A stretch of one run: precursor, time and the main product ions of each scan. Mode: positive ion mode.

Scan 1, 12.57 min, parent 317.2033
300.063;1.00 301.065;0.58 315.090;0.31 133.103;0.27 302.069;0.20 105.070;0.17 95.086;0.13 131.085;0.13 187.147;0.13 93.069;0.11 145.100;0.11 159.116;0.11 121.102;0.10 147.115;0.09 299.195;0.09 301.221;0.08 299.059;0.08 147.083;0.08 91.054;0.08 81.070;0.08 107.085;0.07 119.086;0.07 171.117;0.07 185.133;0.06 272.068;0.06 157.100;0.05 199.150;0.05 69.071;0.05

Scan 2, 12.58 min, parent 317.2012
300.063;1.00 301.068;0.54 133.101;0.34 315.085;0.32 131.087;0.17 107.085;0.16 105.070;0.15 185.133;0.15 187.148;0.12 93.070;0.12 95.084;0.12 119.087;0.11 145.104;0.11 147.117;0.09 161.133;0.09 299.201;0.09 147.076;0.08 199.148;0.08 171.116;0.08 159.119;0.07 173.092;0.07 302.071;0.07 272.066;0.06 81.071;0.06 91.054;0.06 301.218;0.06 135.117;0.05 300.221;0.05

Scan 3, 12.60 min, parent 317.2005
300.061;1.00 133.101;0.61 315.086;0.60 301.070;0.48 131.085;0.25 187.143;0.20 302.062;0.20 159.117;0.19 93.069;0.18 145.099;0.18 95.088;0.18 105.072;0.15 201.158;0.14 171.115;0.14 299.196;0.12 119.083;0.11 91.054;0.11 121.098;0.11 207.128;0.11 137.096;0.11 173.130;0.11 81.069;0.10 301.212;0.10 160.123;0.10 185.135;0.10 109.102;0.09 175.109;0.09 273.067;0.09

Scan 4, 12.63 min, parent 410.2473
297.185;1.00 187.148;0.51 133.101;0.39 315.191;0.35 298.185;0.24 279.177;0.23 299.196;0.23 317.208;0.22 131.102;0.13 188.146;0.12 147.115;0.11 125.091;0.10 377.214;0.10 280.166;0.09 134.108;0.08 375.200;0.08 93.073;0.08 132.077;0.08 175.080;0.08 316.195;0.07 95.090;0.07 105.072;0.07 107.088;0.07 201.114;0.07 393.240;0.07 109.100;0.07 113.025;0.07 279.234;0.06

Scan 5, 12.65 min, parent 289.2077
133.102;1.00 159.117;0.94 243.211;0.29 173.132;0.25 215.182;0.21 145.101;0.18 91.055;0.18 119.086;0.17 105.069;0.16 201.162;0.16 93.071;0.16 81.070;0.15 189.165;0.15 107.087;0.14 187.148;0.13 121.101;0.13 147.116;0.12 185.127;0.11 135.118;0.10 109.101;0.09 95.088;0.09 161.132;0.09 143.089;0.08 69.069;0.08 213.164;0.08 261.222;0.08 160.122;0.08 255.217;0.08

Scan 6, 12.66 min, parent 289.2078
159.116;1.00 133.101;0.32 173.133;0.21 160.120;0.17 243.209;0.12 105.069;0.12 115.074;0.11 147.118;0.10 215.179;0.10 145.104;0.09 95.085;0.08 107.083;0.08 119.086;0.08 143.083;0.07 189.162;0.07 93.069;0.07 161.130;0.07 69.070;0.06 109.100;0.05 201.165;0.05 135.116;0.05 185.137;0.05 81.071;0.05 91.055;0.05 175.145;0.04 157.098;0.04 149.130;0.04 225.169;0.04

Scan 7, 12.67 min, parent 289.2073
159.117;1.00 173.132;0.19 133.101;0.15 215.178;0.13 160.121;0.12 243.175;0.11 115.075;0.11 119.085;0.10 69.069;0.10 185.131;0.08 219.139;0.07 147.117;0.07 105.072;0.06 145.104;0.06 95.084;0.05 161.132;0.05 81.069;0.04 131.084;0.04 121.099;0.04 157.101;0.03 143.087;0.03 91.055;0.03 93.070;0.03 109.100;0.03 225.163;0.03 199.152;0.03 107.087;0.03 187.149;0.02

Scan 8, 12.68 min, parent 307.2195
135.117;1.00 133.102;0.31 91.054;0.25 93.068;0.21 136.121;0.15 107.083;0.14 81.068;0.14 95.087;0.10 173.130;0.09 69.071;0.09 109.114;0.09 159.118;0.08 79.055;0.08 119.087;0.08 289.210;0.08 97.062;0.07 105.069;0.07 145.101;0.06 115.079;0.06 147.118;0.06 287.206;0.06 121.101;0.06 245.150;0.06 83.083;0.05 148.116;0.05 106.079;0.05 133.061;0.05 215.182;0.05

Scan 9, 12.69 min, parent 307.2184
135.117;1.00 133.102;0.19 159.117;0.18 91.055;0.14 69.069;0.13 95.086;0.13 107.086;0.12 136.119;0.11 93.070;0.11 105.068;0.11 79.055;0.08 119.083;0.07 81.072;0.06 215.179;0.06 115.076;0.06 147.118;0.05 174.145;0.05 135.077;0.05 109.097;0.05 139.110;0.04 215.212;0.04 99.075;0.04 161.131;0.04 185.132;0.04 137.138;0.04 163.149;0.04 243.176;0.04 191.154;0.04

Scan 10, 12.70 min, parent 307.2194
135.117;1.00 91.055;0.21 133.100;0.18 93.068;0.16 107.084;0.16 159.119;0.14 79.054;0.11 81.069;0.11 136.121;0.10 95.087;0.09 115.077;0.08 145.099;0.08 173.128;0.08 105.071;0.08 97.063;0.07 69.069;0.07 215.188;0.06 119.082;0.05 161.127;0.04 229.180;0.04 149.128;0.04 243.174;0.04 109.101;0.04 289.223;0.04 121.099;0.03 135.079;0.03 83.046;0.03 147.117;0.03

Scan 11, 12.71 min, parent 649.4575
289.216;1.00 290.218;0.21 307.228;0.11 243.178;0.03 291.214;0.03

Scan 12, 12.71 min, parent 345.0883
330.072;1.00 331.076;0.17 315.046;0.15 285.178;0.08 175.111;0.06 95.082;0.05 287.162;0.05 316.059;0.05 329.237;0.05 287.197;0.04 119.080;0.04 133.096;0.04 199.112;0.04 160.126;0.04 255.136;0.04 148.114;0.04 81.068;0.03 283.161;0.03 315.202;0.03 123.088;0.03 195.121;0.03 265.167;0.03

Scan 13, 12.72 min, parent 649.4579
289.216;1.00 290.222;0.18 307.225;0.11 308.229;0.03 291.224;0.02 243.171;0.02

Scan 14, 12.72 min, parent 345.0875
330.071;1.00 331.078;0.25 315.056;0.20 316.056;0.07 287.055;0.07 133.105;0.06 285.173;0.06 329.187;0.05 283.158;0.05 259.183;0.05 201.160;0.04 159.117;0.04 173.135;0.04 287.199;0.04 254.845;0.04 99.094;0.04 283.200;0.04 285.250;0.03 160.087;0.03 259.058;0.03 109.099;0.03 225.130;0.03 135.120;0.03 204.132;0.03 135.077;0.03 81.070;0.03 269.159;0.03 231.131;0.03

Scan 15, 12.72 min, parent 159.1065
129.071;1.00 144.097;0.25 91.054;0.21 105.069;0.18 130.077;0.16 119.085;0.16 115.056;0.15 131.084;0.14 128.063;0.14 143.089;0.11 117.069;0.10 79.054;0.06 141.068;0.06 104.061;0.05 157.122;0.05 67.053;0.05 72.936;0.04 155.058;0.04

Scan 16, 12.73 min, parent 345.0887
330.072;1.00 315.052;0.26 331.075;0.23 133.103;0.07 285.180;0.05 329.062;0.05 287.165;0.05 259.062;0.04 316.055;0.04 287.050;0.03 182.085;0.03 197.108;0.03 244.179;0.03 145.110;0.03 311.172;0.02 332.088;0.02 329.204;0.02 105.075;0.02 175.119;0.02 199.155;0.02 124.115;0.02 231.103;0.02

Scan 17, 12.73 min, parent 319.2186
133.102;1.00 105.070;0.16 159.118;0.16 147.117;0.16 95.086;0.15 121.101;0.14 134.105;0.12 81.070;0.11 107.085;0.10 93.070;0.10 91.055;0.09 109.101;0.09 145.101;0.09 135.119;0.09 257.185;0.09 131.087;0.08 119.085;0.08 173.135;0.07 161.127;0.07 139.110;0.07 199.156;0.07 92.057;0.06 101.058;0.06 69.072;0.05 79.054;0.05 171.113;0.05 160.125;0.05 187.146;0.05

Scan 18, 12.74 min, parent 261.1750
133.102;1.00 105.070;0.33 81.070;0.25 107.085;0.23 93.068;0.15 119.084;0.14 95.084;0.13 145.105;0.13 91.052;0.10 165.088;0.09 127.080;0.09 159.116;0.08 85.067;0.07 201.161;0.07 147.117;0.07 134.104;0.07 109.105;0.07 79.057;0.07 161.132;0.06 131.087;0.06 160.136;0.05 153.092;0.05 173.141;0.05 67.054;0.05 135.112;0.04 243.168;0.04 143.090;0.04 183.136;0.04

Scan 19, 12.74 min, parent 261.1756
133.101;1.00 95.086;0.24 81.070;0.18 105.071;0.18 107.088;0.12 119.087;0.09 93.071;0.09 147.118;0.09 134.106;0.09 91.054;0.08 79.055;0.06 161.131;0.06 159.118;0.06 145.104;0.05 121.098;0.05 165.092;0.05 135.115;0.04 173.132;0.04 109.101;0.04 201.168;0.04 67.053;0.03 205.118;0.03 135.082;0.03 147.084;0.02 155.080;0.02 103.941;0.02 109.066;0.02 85.070;0.02

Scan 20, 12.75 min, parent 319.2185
133.101;1.00 95.086;0.15 105.070;0.14 134.108;0.12 107.085;0.11 93.070;0.11 159.118;0.09 91.054;0.08 147.119;0.08 81.070;0.07 161.133;0.07 145.099;0.07 257.190;0.07 131.082;0.06 135.115;0.06 109.104;0.05 187.144;0.05 227.177;0.05 273.215;0.04 115.037;0.04 205.121;0.04 119.088;0.04 149.094;0.04 173.132;0.04 101.060;0.04 199.155;0.03 121.103;0.03 79.055;0.03

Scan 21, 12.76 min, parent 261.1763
133.102;1.00 105.070;0.30 81.070;0.27 95.086;0.21 107.085;0.18 147.117;0.12 93.069;0.11 91.054;0.11 119.085;0.11 134.104;0.08 79.053;0.08 165.090;0.08 127.075;0.07 67.054;0.07 159.115;0.06 109.065;0.06 85.062;0.06 145.102;0.06 147.083;0.06 109.098;0.05 135.117;0.05 201.169;0.05 131.088;0.04 121.103;0.04 96.088;0.04 173.134;0.03 161.131;0.03 120.088;0.03

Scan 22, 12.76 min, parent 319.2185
133.101;1.00 95.086;0.14 105.072;0.14 147.117;0.12 119.086;0.11 134.104;0.10 257.189;0.09 91.054;0.08 107.084;0.08 81.070;0.07 93.071;0.07 161.133;0.06 173.132;0.06 187.150;0.06 131.084;0.06 121.098;0.06 223.130;0.05 199.145;0.05 101.057;0.05 159.117;0.04 211.144;0.04 139.111;0.04 215.184;0.04 109.103;0.04 157.099;0.03 301.213;0.03 207.143;0.03 185.128;0.03

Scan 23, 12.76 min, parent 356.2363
261.184;1.00 133.101;0.66 262.193;0.21 165.091;0.11 95.085;0.09 215.139;0.09 243.175;0.09 147.078;0.08 201.164;0.07 134.105;0.06 107.087;0.06 105.070;0.05 161.134;0.05 91.060;0.05 135.117;0.05 81.067;0.05 147.119;0.04 67.067;0.04 205.126;0.04 167.111;0.04 127.079;0.04 93.069;0.04 263.194;0.04 109.102;0.03 153.091;0.03 159.119;0.03 197.132;0.03 119.087;0.03

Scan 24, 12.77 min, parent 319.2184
133.101;1.00 95.086;0.15 105.070;0.12 147.116;0.11 257.193;0.10 119.086;0.10 159.118;0.10 81.069;0.09 121.100;0.08 93.070;0.08 145.100;0.08 131.087;0.07 161.130;0.07 173.132;0.07 134.105;0.06 109.100;0.06 107.084;0.06 175.144;0.05 227.181;0.05 129.053;0.05 261.185;0.04 79.053;0.04 199.150;0.04 187.143;0.04 273.223;0.04 139.111;0.04 167.104;0.04 275.206;0.04

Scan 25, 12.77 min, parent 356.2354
261.186;1.00 133.101;0.43 262.188;0.18 165.090;0.13 201.164;0.07 134.105;0.06 243.174;0.05 81.072;0.05 107.084;0.05 127.074;0.04 135.120;0.04 147.114;0.04 215.159;0.04 95.084;0.04 166.095;0.04 105.068;0.03 109.107;0.03 173.093;0.03 153.096;0.03 205.124;0.03 93.070;0.02 161.130;0.02 263.190;0.02

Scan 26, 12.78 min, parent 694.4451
261.184;1.00 356.244;0.61 321.208;0.28 262.186;0.15 357.247;0.13 338.227;0.08 322.212;0.08 339.223;0.04 299.190;0.03 358.239;0.03 320.235;0.03 227.162;0.03 263.188;0.02 317.214;0.02 285.173;0.02 356.391;0.02 675.331;0.02 675.420;0.02 492.284;0.02

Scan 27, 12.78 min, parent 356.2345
261.186;1.00 133.101;0.64 262.187;0.19 165.090;0.11 243.176;0.07 201.162;0.06 134.101;0.06 109.104;0.04 95.086;0.04 135.118;0.04 93.069;0.04 147.117;0.04 127.077;0.03 81.072;0.03 215.137;0.03 244.169;0.03 147.082;0.03 145.094;0.03 153.096;0.03 225.163;0.03 161.130;0.02 105.072;0.02 151.074;0.02 109.065;0.02 167.105;0.02

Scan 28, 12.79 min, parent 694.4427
261.185;1.00 356.244;0.53 321.207;0.34 357.244;0.12 338.231;0.10 262.185;0.10 322.211;0.09 358.256;0.04 321.295;0.04 357.300;0.03 379.154;0.03 339.181;0.03 317.204;0.02 263.191;0.02 660.366;0.02 356.361;0.02

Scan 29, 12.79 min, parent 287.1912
159.118;1.00 173.133;0.19 133.102;0.14 185.132;0.11 115.075;0.11 243.175;0.11 215.180;0.09 145.100;0.09 119.082;0.09 219.139;0.09 105.068;0.08 69.069;0.07 143.083;0.06 95.085;0.06 131.084;0.06 85.065;0.06 157.103;0.06 109.099;0.06 91.054;0.05 171.116;0.05 161.134;0.05 147.116;0.04 197.132;0.04 213.161;0.04 107.086;0.04 211.147;0.04 81.072;0.04 183.113;0.03

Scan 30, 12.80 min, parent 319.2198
133.102;1.00 95.085;0.21 105.068;0.20 159.116;0.14 81.069;0.12 257.191;0.11 147.119;0.10 134.104;0.09 121.102;0.08 91.054;0.08 119.085;0.07 145.098;0.07 109.101;0.07 93.070;0.07 131.088;0.07 135.112;0.07 161.129;0.06 79.053;0.05 273.228;0.05 173.133;0.05 107.090;0.05 175.112;0.04 185.130;0.04 261.183;0.04 113.061;0.04 187.146;0.04 199.150;0.04 215.185;0.04

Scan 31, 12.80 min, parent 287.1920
159.117;1.00 133.099;0.28 105.071;0.17 215.178;0.16 173.133;0.15 145.098;0.12 131.085;0.10 115.073;0.10 143.086;0.09 199.145;0.08 185.134;0.08 219.140;0.08 69.071;0.08 107.085;0.08 95.088;0.07 91.055;0.07 147.119;0.07 157.102;0.06 97.063;0.06 119.087;0.06 243.174;0.06 161.134;0.06 213.168;0.05 85.065;0.04 269.199;0.04 183.119;0.04 187.148;0.04 174.141;0.04

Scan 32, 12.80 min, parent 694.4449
261.186;1.00 356.242;0.49 321.202;0.27 262.190;0.20 322.210;0.09 338.232;0.08 357.247;0.08 319.228;0.04 321.265;0.04 356.361;0.03 133.098;0.03 349.212;0.03 281.178;0.03 361.159;0.03 315.186;0.02 299.183;0.02 263.192;0.02 355.249;0.02 249.227;0.02 513.355;0.02

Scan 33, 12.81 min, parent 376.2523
376.258;1.00 187.148;0.29 133.101;0.25 113.026;0.21 302.184;0.20 299.197;0.16 131.086;0.13 273.222;0.13 329.207;0.12 95.085;0.11 159.113;0.11 188.154;0.10 292.202;0.09 105.068;0.09 145.100;0.08 293.188;0.07 297.188;0.07 315.189;0.07 245.188;0.07 209.130;0.06 330.214;0.06 317.214;0.06 281.190;0.05 135.115;0.05 225.160;0.05 157.096;0.05 85.030;0.05 107.085;0.05

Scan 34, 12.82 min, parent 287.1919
159.118;1.00 133.101;0.31 145.102;0.28 185.132;0.20 143.083;0.18 243.172;0.17 173.134;0.17 157.101;0.16 69.070;0.13 215.178;0.13 107.085;0.12 119.083;0.11 115.077;0.11 147.116;0.11 131.083;0.11 105.074;0.10 171.113;0.10 160.118;0.09 91.054;0.09 197.135;0.08 135.114;0.07 229.159;0.07 199.150;0.07 81.068;0.07 269.191;0.07 201.172;0.07 259.206;0.06 135.079;0.06

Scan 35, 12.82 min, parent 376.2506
302.187;1.00 133.101;0.80 187.148;0.74 292.201;0.70 293.188;0.60 209.131;0.58 299.198;0.53 113.021;0.41 159.116;0.35 273.220;0.30 297.184;0.28 303.189;0.26 329.212;0.26 131.086;0.25 145.099;0.20 105.068;0.19 275.176;0.18 317.215;0.17 157.099;0.17 269.189;0.16 281.191;0.15 188.149;0.15 315.200;0.14 143.086;0.13 358.260;0.13 289.210;0.12 271.197;0.12 81.069;0.12

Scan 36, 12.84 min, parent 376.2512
302.184;1.00 292.203;0.79 293.190;0.72 133.102;0.69 299.196;0.38 187.146;0.36 209.127;0.36 159.115;0.28 131.085;0.26 303.190;0.26 358.242;0.23 271.209;0.23 113.027;0.20 329.214;0.20 317.207;0.17 273.215;0.17 145.099;0.16 294.192;0.16 218.129;0.14 95.084;0.14 275.178;0.13 269.181;0.13 188.148;0.12 93.068;0.12 143.083;0.11 297.183;0.10 105.072;0.10 199.143;0.09

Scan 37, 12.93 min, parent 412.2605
299.198;1.00 317.213;0.66 301.215;0.57 300.203;0.23 289.218;0.22 271.205;0.19 333.206;0.18 149.096;0.17 259.173;0.15 133.098;0.15 253.193;0.14 318.209;0.13 282.192;0.12 319.228;0.12 290.221;0.11 281.254;0.10 147.115;0.10 315.184;0.10 263.183;0.09 173.131;0.09 201.148;0.09 125.056;0.09 255.218;0.09 361.239;0.08 335.266;0.08 105.076;0.08 281.185;0.07 334.168;0.07

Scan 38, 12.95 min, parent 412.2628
299.199;1.00 317.211;0.72 289.215;0.35 301.215;0.30 149.094;0.24 300.202;0.23 319.223;0.20 271.205;0.18 318.216;0.17 281.186;0.17 145.094;0.14 259.179;0.11 197.130;0.11 290.227;0.11 243.197;0.10 253.190;0.09 335.211;0.09 201.138;0.08 379.231;0.08 121.104;0.08 183.115;0.08 109.108;0.07 93.070;0.07 185.129;0.07 113.062;0.07 175.114;0.06 153.125;0.06 302.208;0.06

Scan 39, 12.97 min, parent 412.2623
299.204;1.00 317.212;0.64 300.204;0.22 289.218;0.19 253.188;0.19 149.095;0.18 301.217;0.17 281.191;0.15 271.202;0.13 318.215;0.11 243.175;0.10 125.062;0.10 121.099;0.09 335.219;0.09 133.101;0.08 319.230;0.08 201.133;0.07 191.149;0.07 175.115;0.07 197.135;0.06 379.246;0.06 107.082;0.06 161.100;0.06 95.088;0.06 219.136;0.06 223.145;0.05 173.131;0.05 272.211;0.05

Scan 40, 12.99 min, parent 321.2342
133.101;1.00 95.085;0.38 303.233;0.38 135.116;0.36 105.070;0.23 207.139;0.20 147.116;0.19 81.070;0.17 119.086;0.17 107.085;0.16 173.132;0.16 109.103;0.14 161.134;0.13 93.069;0.12 275.237;0.11 121.102;0.11 91.055;0.11 145.101;0.10 304.234;0.10 195.138;0.10 149.133;0.09 134.106;0.09 187.148;0.09 229.193;0.08 159.115;0.07 151.111;0.07 123.116;0.07 257.226;0.06

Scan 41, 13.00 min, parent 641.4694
303.231;1.00 321.243;0.25 304.235;0.21 322.246;0.05 133.100;0.05 291.226;0.03 285.223;0.02

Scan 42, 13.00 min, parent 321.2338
133.101;1.00 95.085;0.38 303.231;0.35 135.117;0.35 147.116;0.21 207.137;0.21 105.069;0.21 107.085;0.19 173.133;0.19 161.132;0.18 81.070;0.17 119.085;0.15 109.101;0.14 275.236;0.13 93.070;0.13 134.104;0.11 121.101;0.11 91.055;0.10 195.137;0.10 304.237;0.10 159.116;0.10 145.102;0.09 149.133;0.07 123.116;0.07 187.148;0.07 177.127;0.07 209.155;0.06 229.195;0.06

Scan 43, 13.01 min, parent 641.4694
303.232;1.00 321.242;0.24 304.234;0.19 133.102;0.06 322.246;0.05 291.232;0.03 305.235;0.02 285.222;0.02

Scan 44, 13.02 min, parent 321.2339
133.101;1.00 303.231;0.41 95.085;0.39 135.116;0.33 147.117;0.23 105.070;0.23 207.137;0.19 107.085;0.18 81.070;0.18 173.133;0.17 119.086;0.17 161.133;0.16 109.100;0.16 275.237;0.14 93.070;0.13 121.101;0.12 134.104;0.11 149.132;0.10 159.117;0.10 91.055;0.10 195.138;0.09 304.233;0.09 145.101;0.09 187.147;0.09 123.116;0.07 177.127;0.07 209.155;0.06 229.196;0.06

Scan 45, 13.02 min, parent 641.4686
303.231;1.00 321.242;0.24 304.235;0.21 133.102;0.05 322.246;0.05 291.232;0.03 305.240;0.02

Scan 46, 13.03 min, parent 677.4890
303.231;1.00 321.242;0.76 304.234;0.22 322.245;0.19 291.232;0.04 133.101;0.03 323.245;0.02

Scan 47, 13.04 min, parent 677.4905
303.231;1.00 321.242;0.74 304.235;0.19 322.246;0.15 133.101;0.04 291.229;0.04 305.242;0.02 323.250;0.02

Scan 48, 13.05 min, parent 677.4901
303.232;1.00 321.243;0.67 304.236;0.20 322.246;0.15 133.102;0.04 291.231;0.03

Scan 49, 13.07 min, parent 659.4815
303.231;1.00 321.242;0.49 304.234;0.23 322.245;0.14 133.102;0.06 305.234;0.02 291.231;0.02 323.251;0.02

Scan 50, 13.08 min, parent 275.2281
135.116;1.00 159.117;0.25 93.069;0.17 95.086;0.16 91.053;0.16 107.086;0.15 83.085;0.15 133.101;0.14 163.144;0.13 109.108;0.13 147.119;0.12 257.222;0.11 81.074;0.10 136.120;0.10 119.105;0.09 105.067;0.09 79.058;0.08 145.107;0.08 149.137;0.08 69.067;0.08 160.124;0.07 175.150;0.07 67.056;0.07 121.104;0.07 131.085;0.07 123.117;0.07 201.160;0.06 119.086;0.05

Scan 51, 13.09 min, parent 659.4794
303.230;1.00 321.242;0.51 304.236;0.21 322.245;0.13 133.100;0.04 285.220;0.03 291.233;0.02 323.243;0.02

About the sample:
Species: Eremophila simulans
Acquired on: micrOTOF-Q II
Preparation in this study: Leaf material extracted (weight normalised), 50% acetonitrile extract, LC-MS/MS on micrOTOF-Q II, used for feature-based molecular networking.
Run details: setting: eremean; phylogenetic clade: h12; material: leaf extract
Dataset: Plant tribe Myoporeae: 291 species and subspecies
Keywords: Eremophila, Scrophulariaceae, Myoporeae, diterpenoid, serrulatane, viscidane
